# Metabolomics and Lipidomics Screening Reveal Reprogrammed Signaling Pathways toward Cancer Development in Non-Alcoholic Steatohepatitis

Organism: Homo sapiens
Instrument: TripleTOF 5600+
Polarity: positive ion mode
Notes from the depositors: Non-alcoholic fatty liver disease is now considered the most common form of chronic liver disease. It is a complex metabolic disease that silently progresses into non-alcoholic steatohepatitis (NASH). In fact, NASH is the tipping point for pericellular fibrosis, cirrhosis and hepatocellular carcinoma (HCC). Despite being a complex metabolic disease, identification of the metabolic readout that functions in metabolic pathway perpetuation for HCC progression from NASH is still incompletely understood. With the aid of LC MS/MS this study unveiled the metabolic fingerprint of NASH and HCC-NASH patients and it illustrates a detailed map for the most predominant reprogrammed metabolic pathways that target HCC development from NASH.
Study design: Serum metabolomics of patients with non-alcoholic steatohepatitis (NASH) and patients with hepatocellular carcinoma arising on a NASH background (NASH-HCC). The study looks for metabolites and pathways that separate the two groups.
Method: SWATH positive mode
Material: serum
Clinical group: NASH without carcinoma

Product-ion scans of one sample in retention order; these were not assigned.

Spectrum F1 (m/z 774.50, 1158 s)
758.575 [999]
184.075 [508]
759.580 [491]
760.583 [354]
761.592 [131]
766.567 [52]
185.077 [45]
758.220 [37]
759.225 [34]
399.180 [34]
763.434 [34]
768.585 [32]
762.598 [27]
770.595 [26]
767.569 [25]
760.237 [24]
284.333 [21]
737.451 [21]

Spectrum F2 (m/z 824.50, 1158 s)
810.588 [999]
808.575 [655]
184.072 [434]
822.534 [379]
820.532 [345]
811.605 [307]
809.580 [297]
821.525 [219]
806.588 [181]
812.641 [178]
818.607 [175]
811.659 [117]
812.519 [110]
807.566 [100]
761.436 [85]
804.523 [84]
813.529 [78]
807.384 [78]

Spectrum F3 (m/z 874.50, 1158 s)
854.585 [999]
284.329 [541]
851.481 [308]
864.569 [287]
855.594 [275]
870.447 [256]
861.449 [254]
604.466 [250]
872.539 [225]
850.607 [200]
851.619 [190]
624.448 [180]
860.552 [170]
857.487 [169]
676.394 [161]
599.516 [159]
674.394 [150]
869.584 [150]

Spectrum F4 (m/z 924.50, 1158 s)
919.532 [999]
922.529 [310]
906.262 [308]
562.319 [280]
770.284 [259]
900.609 [253]
905.532 [253]
920.515 [247]
690.380 [214]
627.531 [212]
921.516 [211]
752.324 [190]
694.383 [183]
922.007 [174]
901.493 [163]
908.271 [162]
816.295 [154]
768.322 [149]

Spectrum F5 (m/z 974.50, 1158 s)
963.570 [999]
964.588 [613]
562.328 [565]
951.469 [297]
967.571 [286]
972.126 [285]
971.651 [284]
962.561 [282]
563.336 [282]
958.884 [282]
284.330 [271]
965.575 [255]
970.559 [255]
950.857 [252]
752.356 [250]
692.393 [241]
966.626 [226]
960.149 [226]

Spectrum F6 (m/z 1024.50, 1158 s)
1008.599 [999]
562.326 [919]
1007.594 [739]
1002.514 [622]
797.531 [609]
1018.080 [513]
1009.620 [454]
1002.983 [452]
1006.676 [428]
962.166 [419]
1013.525 [398]
1006.550 [396]
928.250 [383]
1021.546 [371]
1014.699 [345]
1019.400 [345]
563.225 [320]
284.337 [319]

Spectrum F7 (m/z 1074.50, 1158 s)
1054.950 [999]
1053.945 [893]
562.327 [536]
1059.502 [402]
1054.479 [383]
1058.738 [367]
1065.551 [315]
284.336 [291]
1051.601 [278]
1067.620 [245]
1065.389 [245]
1060.636 [244]
884.261 [241]
727.519 [231]
1054.020 [193]
1067.917 [175]
1068.877 [175]
1062.616 [175]

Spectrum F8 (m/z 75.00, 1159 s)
59.049 [999]
53.002 [212]
69.044 [132]
60.044 [60]
61.038 [59]
51.024 [48]
53.039 [42]
60.080 [41]
61.030 [34]
55.053 [33]
73.056 [30]
71.066 [30]
57.035 [24]
72.082 [23]
65.037 [21]
72.044 [19]
56.050 [17]
61.086 [14]

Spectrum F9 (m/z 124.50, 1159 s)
121.027 [999]
65.038 [832]
93.033 [300]
118.085 [171]
80.026 [130]
122.031 [114]
59.048 [89]
58.065 [69]
66.041 [55]
109.011 [31]
119.084 [28]
55.018 [28]
73.063 [28]
91.052 [27]
59.071 [23]
122.095 [22]
72.080 [19]
93.054 [18]

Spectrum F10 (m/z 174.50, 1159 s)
149.025 [999]
150.028 [247]
121.029 [235]
65.039 [213]
158.155 [118]
93.035 [73]
122.034 [61]
135.045 [53]
66.044 [49]
151.031 [40]
170.098 [32]
107.053 [28]
79.054 [23]
67.056 [23]
91.055 [22]
80.028 [22]
157.087 [22]
105.072 [21]

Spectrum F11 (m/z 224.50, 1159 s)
149.025 [999]
150.029 [159]
121.030 [154]
65.040 [54]
205.160 [38]
93.034 [33]
57.071 [24]
159.067 [19]
217.116 [18]
219.176 [18]
220.178 [16]
80.026 [14]
206.164 [14]
151.029 [13]
73.066 [12]
133.104 [12]
112.898 [12]
122.032 [12]

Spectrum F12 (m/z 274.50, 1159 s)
149.023 [999]
150.026 [398]
205.086 [105]
121.028 [91]
57.070 [62]
151.029 [47]
206.090 [43]
60.080 [35]
122.032 [15]
93.032 [13]

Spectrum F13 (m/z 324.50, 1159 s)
317.114 [999]
301.140 [700]
318.118 [308]
302.143 [181]
319.116 [177]
149.021 [116]
304.296 [116]
147.079 [84]
315.251 [38]
91.055 [37]
205.083 [36]
279.156 [29]
133.092 [27]
297.246 [26]
240.268 [26]
307.249 [26]
112.895 [25]
145.100 [25]

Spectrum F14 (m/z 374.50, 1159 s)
185.080 [999]
129.018 [630]
259.154 [558]
355.284 [488]
361.221 [426]
149.022 [324]
356.389 [254]
355.067 [237]
331.260 [222]
163.075 [159]
349.281 [143]
139.002 [121]
363.246 [121]
111.006 [113]
362.223 [112]
365.264 [107]
267.002 [106]
329.245 [96]

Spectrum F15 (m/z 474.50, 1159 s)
445.336 [999]
463.343 [926]
447.346 [799]
465.361 [594]
445.124 [573]
427.323 [517]
341.020 [499]
464.346 [464]
429.335 [418]
387.328 [398]
429.091 [373]
419.319 [345]
461.333 [344]
459.318 [324]
455.345 [295]
405.339 [292]
437.343 [289]
453.329 [275]

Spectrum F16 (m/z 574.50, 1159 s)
317.114 [999]
301.140 [642]
562.326 [331]
318.118 [271]
570.419 [176]
563.332 [154]
302.143 [146]
279.157 [144]
319.113 [132]
565.347 [126]
227.200 [111]
561.488 [107]
564.330 [90]
559.471 [87]
403.142 [72]
571.338 [63]
571.413 [62]
553.395 [59]

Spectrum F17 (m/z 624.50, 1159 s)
610.182 [999]
615.441 [677]
355.071 [637]
613.207 [612]
611.186 [571]
614.444 [538]
184.073 [523]
617.451 [512]
612.183 [483]
227.203 [341]
619.472 [282]
619.401 [256]
356.070 [228]
618.411 [214]
341.310 [202]
616.449 [200]
621.429 [187]
616.172 [177]

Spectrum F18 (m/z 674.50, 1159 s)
184.071 [999]
654.424 [865]
461.364 [771]
165.090 [612]
443.350 [600]
658.471 [526]
659.361 [397]
664.460 [378]
655.420 [372]
227.201 [325]
429.087 [323]
663.425 [257]
462.362 [233]
661.451 [221]
652.398 [184]
444.355 [178]
666.448 [177]
657.360 [176]

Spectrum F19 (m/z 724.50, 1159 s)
184.074 [999]
701.568 [497]
702.497 [385]
703.575 [354]
722.522 [346]
717.548 [331]
713.498 [318]
718.549 [294]
710.448 [290]
712.562 [286]
714.490 [273]
702.571 [271]
716.512 [228]
708.494 [228]
562.333 [226]
715.374 [210]
720.563 [204]
713.384 [191]

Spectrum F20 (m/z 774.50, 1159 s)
758.574 [999]
759.578 [474]
184.075 [459]
760.587 [326]
761.588 [143]
766.562 [40]
185.079 [40]
737.464 [38]
770.512 [36]
762.591 [33]
768.571 [31]
767.467 [26]
767.563 [24]
759.216 [24]
758.228 [23]
772.569 [22]
284.334 [21]
763.444 [20]

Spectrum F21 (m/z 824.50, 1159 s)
810.591 [999]
808.581 [605]
184.072 [565]
811.595 [559]
820.537 [337]
806.547 [325]
809.584 [260]
821.531 [253]
804.540 [214]
811.664 [184]
822.548 [179]
818.555 [154]
818.624 [145]
802.591 [131]
284.328 [127]
813.553 [116]
801.588 [102]
812.522 [100]

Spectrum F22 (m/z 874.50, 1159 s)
854.578 [999]
855.595 [609]
284.331 [575]
871.570 [325]
850.797 [324]
869.552 [306]
859.571 [305]
862.499 [305]
851.478 [285]
856.574 [266]
870.563 [249]
796.534 [248]
863.492 [247]
854.492 [229]
861.497 [229]
616.444 [225]
852.593 [209]
604.470 [208]

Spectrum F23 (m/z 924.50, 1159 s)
919.538 [999]
920.541 [684]
676.387 [379]
900.619 [348]
906.255 [328]
922.034 [320]
562.327 [310]
901.630 [294]
692.391 [277]
922.554 [231]
909.493 [230]
884.232 [226]
913.579 [220]
812.286 [218]
905.497 [197]
911.578 [196]
901.529 [195]
842.235 [189]

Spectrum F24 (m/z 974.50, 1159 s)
964.582 [999]
963.554 [544]
562.327 [541]
962.149 [467]
960.177 [397]
958.142 [395]
904.170 [367]
796.533 [327]
546.358 [299]
953.564 [288]
957.431 [287]
965.561 [271]
954.900 [271]
768.314 [243]
970.177 [218]
966.599 [218]
963.619 [217]
960.529 [215]

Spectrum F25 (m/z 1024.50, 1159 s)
1016.682 [999]
547.358 [733]
1022.610 [682]
562.325 [628]
1011.487 [498]
1003.341 [416]
1002.507 [416]
1020.605 [367]
796.527 [324]
1019.464 [314]
1013.638 [288]
1022.824 [264]
1007.601 [263]
1020.975 [262]
1014.541 [261]
942.182 [252]
1016.858 [237]
563.328 [235]

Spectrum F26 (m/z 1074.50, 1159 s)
1053.942 [999]
1054.943 [741]
1055.927 [376]
562.324 [237]
284.332 [222]
1051.640 [190]
1067.011 [180]
1066.864 [170]
1057.218 [169]
1052.728 [169]
1052.788 [147]
1055.341 [127]
1054.653 [126]
1070.281 [106]
1070.743 [106]
1067.631 [106]
1067.788 [106]
1060.766 [106]

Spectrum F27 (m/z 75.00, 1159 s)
59.050 [999]
69.044 [240]
61.030 [148]
53.002 [138]
60.049 [73]
55.055 [43]
53.039 [43]
73.065 [40]
70.066 [35]
65.040 [34]
62.010 [26]
56.048 [25]
54.002 [25]
60.081 [13]
55.020 [12]

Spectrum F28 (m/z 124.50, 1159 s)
121.028 [999]
65.037 [916]
93.032 [287]
118.085 [159]
58.064 [108]
59.048 [107]
80.025 [105]
122.031 [90]
66.040 [60]
122.096 [42]
79.053 [30]
94.035 [29]
59.071 [27]
89.060 [26]
53.002 [20]
119.056 [19]
108.072 [19]
77.037 [17]

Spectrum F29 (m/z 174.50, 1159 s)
149.025 [999]
150.027 [239]
121.030 [224]
65.040 [145]
158.156 [117]
93.034 [65]
122.034 [61]
135.046 [44]
66.042 [38]
170.099 [26]
80.026 [23]
159.160 [23]
163.037 [22]
128.060 [21]
107.050 [20]
158.096 [20]
162.116 [20]
163.125 [20]

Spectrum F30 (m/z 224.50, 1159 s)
149.022 [999]
150.027 [142]
121.027 [138]
65.038 [56]
205.156 [50]
57.069 [39]
93.031 [25]
159.063 [22]
151.028 [19]
220.179 [18]
165.057 [16]
207.170 [15]
177.058 [15]
219.176 [15]
122.029 [15]
217.108 [14]
199.080 [13]
91.053 [13]

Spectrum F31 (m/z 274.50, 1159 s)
149.022 [999]
150.026 [345]
121.028 [97]
205.086 [82]
57.070 [50]
60.081 [45]
151.029 [41]
206.091 [31]
93.034 [18]
122.031 [17]
65.039 [13]
58.067 [11]
256.297 [11]

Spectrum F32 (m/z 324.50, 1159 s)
317.112 [999]
301.139 [670]
318.117 [318]
319.113 [211]
302.143 [164]
304.297 [158]
149.021 [147]
59.059 [77]
147.079 [73]
313.256 [60]
279.158 [55]
303.143 [47]
91.052 [43]
112.895 [40]
205.086 [40]
305.243 [37]
320.113 [35]
279.229 [28]

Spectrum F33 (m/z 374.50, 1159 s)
185.081 [999]
129.018 [708]
259.154 [671]
149.023 [439]
355.286 [437]
361.222 [378]
355.084 [221]
356.391 [216]
331.261 [202]
163.075 [201]
349.278 [132]
223.059 [121]
367.289 [120]
341.097 [120]
299.158 [112]
305.254 [107]
317.250 [107]
329.246 [103]

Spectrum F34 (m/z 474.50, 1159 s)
463.343 [999]
445.330 [963]
341.019 [790]
447.343 [765]
461.326 [711]
445.118 [589]
429.330 [576]
387.326 [560]
429.088 [548]
427.320 [462]
405.336 [424]
465.356 [393]
437.342 [376]
459.307 [362]
411.329 [355]
464.341 [345]
456.357 [322]
446.119 [310]

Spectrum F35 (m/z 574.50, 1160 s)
317.114 [999]
301.140 [837]
318.117 [256]
562.322 [234]
570.411 [189]
302.144 [189]
563.329 [137]
319.116 [133]
227.199 [116]
559.471 [115]
279.158 [104]
565.346 [95]
561.483 [86]
571.424 [64]
403.144 [57]
553.386 [51]
566.358 [50]
147.077 [50]

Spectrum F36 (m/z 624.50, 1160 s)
610.190 [999]
614.445 [786]
355.069 [719]
613.202 [604]
611.189 [535]
615.439 [521]
184.075 [486]
227.200 [465]
612.180 [414]
617.452 [367]
618.438 [324]
619.483 [267]
607.378 [252]
221.084 [249]
356.075 [247]
616.433 [229]
281.056 [189]
341.313 [173]

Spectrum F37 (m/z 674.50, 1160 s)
184.076 [999]
461.364 [880]
654.421 [822]
165.092 [711]
655.417 [656]
443.350 [626]
658.478 [587]
227.203 [398]
659.365 [287]
429.089 [271]
383.205 [241]
659.484 [241]
674.492 [240]
483.357 [211]
651.415 [205]
652.426 [195]
462.369 [195]
425.340 [189]

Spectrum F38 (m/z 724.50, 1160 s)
184.074 [999]
722.506 [366]
703.580 [362]
701.551 [289]
719.395 [268]
702.500 [229]
717.552 [220]
713.313 [219]
706.404 [212]
383.204 [205]
714.489 [188]
711.443 [181]
713.500 [175]
717.332 [169]
720.410 [164]
705.547 [157]
709.179 [156]
718.564 [152]

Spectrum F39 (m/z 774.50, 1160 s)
758.565 [999]
759.570 [510]
184.072 [465]
760.573 [314]
761.576 [136]
766.554 [67]
185.073 [43]
767.552 [35]
762.567 [30]
758.220 [30]
737.433 [24]
769.595 [24]
770.492 [24]
284.330 [24]
759.223 [23]
763.411 [23]
753.475 [20]
772.526 [18]

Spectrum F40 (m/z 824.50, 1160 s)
810.587 [999]
808.583 [908]
184.072 [699]
811.598 [642]
822.541 [506]
809.589 [459]
820.522 [308]
821.521 [274]
806.564 [243]
284.330 [232]
811.666 [217]
813.542 [187]
812.541 [176]
817.602 [171]
805.523 [163]
812.614 [159]
818.585 [149]
810.528 [148]

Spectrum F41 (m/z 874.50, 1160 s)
854.576 [999]
855.600 [496]
284.334 [420]
859.624 [306]
855.555 [274]
856.572 [274]
864.491 [267]
680.380 [259]
869.561 [232]
865.492 [222]
562.327 [215]
857.588 [204]
870.455 [199]
678.388 [198]
860.608 [189]
858.482 [188]
856.484 [179]
796.504 [173]

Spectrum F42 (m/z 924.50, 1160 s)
919.528 [999]
920.540 [419]
562.334 [349]
921.528 [341]
906.249 [340]
910.231 [281]
903.007 [243]
912.589 [227]
908.272 [206]
766.303 [190]
903.580 [187]
913.916 [169]
910.536 [169]
830.262 [153]
824.266 [143]
810.293 [142]
822.292 [135]
922.002 [132]

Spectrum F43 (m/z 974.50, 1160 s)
963.579 [999]
962.145 [480]
562.335 [459]
964.547 [450]
958.140 [429]
964.626 [400]
696.378 [337]
748.332 [322]
902.194 [288]
676.418 [279]
960.120 [265]
954.544 [264]
955.470 [263]
904.207 [256]
957.483 [249]
965.509 [232]
967.414 [200]
961.556 [198]

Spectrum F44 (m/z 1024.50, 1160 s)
1007.570 [999]
1005.511 [992]
796.520 [957]
1008.620 [877]
1021.442 [750]
1020.260 [749]
546.351 [675]
1022.332 [667]
1011.519 [663]
1004.502 [661]
960.172 [648]
1019.606 [583]
1020.955 [583]
1009.527 [582]
1009.596 [580]
1005.912 [579]
562.323 [531]
563.311 [495]

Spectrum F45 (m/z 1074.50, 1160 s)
1053.938 [999]
1054.943 [866]
1055.943 [344]
284.329 [319]
562.326 [264]
1065.908 [219]
1057.627 [202]
1068.978 [152]
1071.721 [151]
1065.525 [151]
1062.623 [150]
1056.973 [150]
1067.578 [134]
1063.383 [134]
1058.296 [134]
1060.617 [126]
1052.338 [109]
1072.520 [102]

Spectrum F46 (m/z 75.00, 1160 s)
59.049 [999]
69.045 [255]
53.003 [220]
60.052 [99]
61.029 [95]
70.065 [77]
55.055 [74]
68.994 [38]
56.051 [35]
67.990 [28]
65.037 [28]
54.033 [25]
53.042 [25]
50.018 [25]
60.082 [18]

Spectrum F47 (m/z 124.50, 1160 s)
65.038 [999]
121.028 [979]
93.032 [288]
122.031 [151]
80.025 [150]
118.085 [139]
58.065 [123]
59.048 [96]
66.042 [79]
120.080 [61]
91.055 [32]
72.080 [32]
59.072 [30]
122.095 [30]
53.002 [27]
108.078 [27]
73.064 [26]
79.054 [25]

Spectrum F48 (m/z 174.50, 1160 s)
149.024 [999]
150.027 [303]
121.029 [254]
65.040 [195]
158.154 [130]
122.034 [81]
93.034 [72]
135.044 [54]
66.042 [49]
80.026 [41]
156.083 [36]
151.029 [33]
135.095 [28]
170.095 [28]
91.055 [28]
162.113 [27]
117.064 [23]
163.042 [20]

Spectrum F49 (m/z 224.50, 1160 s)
149.022 [999]
150.026 [250]
121.027 [144]
65.038 [53]
205.160 [42]
57.069 [32]
93.033 [29]
159.065 [27]
80.023 [25]
155.072 [21]
217.106 [21]
73.062 [20]
209.148 [19]
151.028 [19]
220.183 [19]
219.173 [15]
214.091 [15]
79.053 [15]

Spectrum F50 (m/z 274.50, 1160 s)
149.023 [999]
150.026 [343]
205.087 [99]
121.028 [93]
57.070 [51]
60.082 [40]
151.029 [38]
206.091 [34]
122.031 [13]
93.034 [12]

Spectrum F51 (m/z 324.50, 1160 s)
317.115 [999]
301.142 [717]
318.120 [323]
319.113 [208]
302.144 [195]
304.299 [151]
149.022 [144]
147.081 [83]
320.113 [46]
205.086 [43]
240.267 [43]
279.158 [43]
112.894 [40]
91.054 [39]
300.991 [38]
279.234 [35]
59.060 [35]
297.240 [33]

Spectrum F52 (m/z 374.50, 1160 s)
185.080 [999]
129.017 [764]
259.155 [662]
149.023 [490]
355.282 [408]
361.223 [360]
356.387 [313]
331.262 [182]
365.152 [180]
267.001 [175]
163.075 [173]
341.258 [165]
257.073 [160]
355.073 [150]
365.279 [149]
349.270 [146]
366.290 [133]
319.260 [121]

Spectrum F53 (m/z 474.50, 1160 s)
463.341 [999]
447.345 [901]
445.330 [795]
387.324 [695]
405.335 [635]
429.334 [581]
465.349 [560]
227.199 [531]
341.018 [505]
445.122 [472]
446.334 [445]
449.338 [425]
455.346 [402]
403.330 [388]
427.322 [364]
406.342 [351]
401.320 [343]
437.330 [343]

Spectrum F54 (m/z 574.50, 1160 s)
317.115 [999]
301.141 [734]
318.117 [269]
562.318 [176]
302.143 [166]
570.414 [125]
319.113 [114]
279.157 [104]
563.332 [93]
559.463 [92]
227.199 [92]
561.479 [73]
565.342 [68]
571.333 [50]
569.304 [49]
564.330 [48]
571.415 [43]
567.285 [39]

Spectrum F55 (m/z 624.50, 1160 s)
610.183 [999]
615.441 [642]
614.449 [522]
355.074 [500]
611.181 [495]
613.199 [433]
612.187 [431]
184.074 [403]
607.391 [357]
227.200 [318]
619.486 [297]
617.444 [271]
619.372 [251]
614.191 [239]
221.084 [225]
356.071 [183]
618.413 [182]
622.394 [159]

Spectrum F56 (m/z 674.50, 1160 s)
184.073 [999]
654.418 [899]
461.361 [574]
658.469 [497]
165.089 [462]
655.404 [443]
443.353 [350]
661.446 [297]
429.082 [247]
665.423 [205]
444.351 [204]
651.408 [199]
666.448 [197]
638.416 [196]
227.199 [195]
653.445 [195]
663.209 [185]
652.422 [171]

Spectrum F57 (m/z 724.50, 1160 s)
184.073 [999]
722.512 [404]
701.549 [385]
708.485 [286]
717.543 [274]
714.484 [247]
701.362 [232]
702.529 [226]
709.385 [213]
720.405 [208]
383.199 [205]
713.484 [200]
449.352 [185]
227.199 [173]
707.434 [173]
704.392 [166]
719.393 [161]
715.519 [159]

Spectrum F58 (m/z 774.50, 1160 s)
758.565 [999]
759.570 [551]
184.071 [485]
760.578 [339]
761.578 [144]
766.544 [47]
185.075 [46]
762.584 [37]
758.210 [31]
737.452 [30]
768.580 [25]
753.463 [25]
738.447 [23]
771.489 [19]
759.247 [18]
284.329 [18]
769.494 [18]
767.455 [18]

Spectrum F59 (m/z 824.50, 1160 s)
810.588 [999]
808.573 [710]
811.588 [601]
184.073 [506]
822.535 [306]
809.583 [277]
812.581 [247]
820.516 [231]
818.586 [226]
806.567 [221]
817.582 [217]
804.538 [199]
821.511 [179]
807.565 [143]
814.568 [135]
765.478 [127]
805.536 [113]
802.628 [112]

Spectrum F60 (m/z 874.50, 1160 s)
854.581 [999]
855.575 [677]
859.573 [510]
856.572 [346]
869.550 [303]
284.328 [281]
860.561 [270]
870.556 [258]
872.469 [250]
853.422 [194]
868.542 [188]
864.491 [174]
858.592 [166]
722.497 [165]
850.578 [158]
856.486 [150]
852.515 [149]
837.566 [148]
